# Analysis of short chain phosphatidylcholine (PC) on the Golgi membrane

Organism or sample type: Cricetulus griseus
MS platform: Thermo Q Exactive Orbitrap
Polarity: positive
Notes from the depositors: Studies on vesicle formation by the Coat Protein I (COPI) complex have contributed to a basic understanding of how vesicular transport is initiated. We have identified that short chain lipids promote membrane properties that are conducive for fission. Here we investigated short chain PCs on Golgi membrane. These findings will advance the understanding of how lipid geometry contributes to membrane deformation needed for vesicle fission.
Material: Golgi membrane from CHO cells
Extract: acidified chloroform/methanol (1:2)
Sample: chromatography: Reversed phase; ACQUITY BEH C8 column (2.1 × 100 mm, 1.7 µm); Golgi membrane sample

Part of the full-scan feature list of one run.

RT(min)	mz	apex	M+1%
2.46	462.2484	1.3e6	-
2.46	434.2174	4.4e5	-
2.46	399.1798	4.1e5	-
2.46	311.1123	3.7e5	21
2.46	448.2328	3.7e5	28
2.46	424.1445	3.7e5	-
2.49	443.2748	3.5e6	24
2.49	330.1910	6.7e5	15
2.49	453.1518	3.5e5	24
2.51	413.1591	3.6e5	27
2.56	487.1962	3.6e5	40
2.58	673.3742	2.9e6	33
2.58	534.2882	8.6e5	59
2.58	459.2011	4.7e5	-
2.61	445.2167	7.6e5	-
2.61	425.1490	7.2e5	22
2.61	476.2279	3.5e5	-
2.65	402.2272	1.6e6	27
2.65	374.1961	6.4e5	26
2.70	430.2225	2.1e6	28
2.70	402.1904	1.5e6	27
2.70	367.1539	5.4e5	-
2.72	385.1649	3.9e6	23
2.72	433.2540	1.6e6	-
2.72	401.1957	8.4e5	-
2.72	355.0942	3.9e5	23
2.74	309.2058	7.6e5	21
2.77	411.2613	3.3e5	47
2.79	217.1221	4.3e5	13
2.82	336.1570	1.6e6	19
2.82	433.1854	4.6e5	-
2.82	251.1276	4.2e5	17
2.84	703.3848	5.2e5	33
2.89	508.3762	8.1e5	-
2.89	338.1540	5.3e5	-
2.89	584.3795	4.7e5	34
2.91	235.0963	6.9e5	15
2.91	465.1802	3.9e5	-
2.94	600.3576	9.4e5	81
2.94	416.2427	5.1e5	32
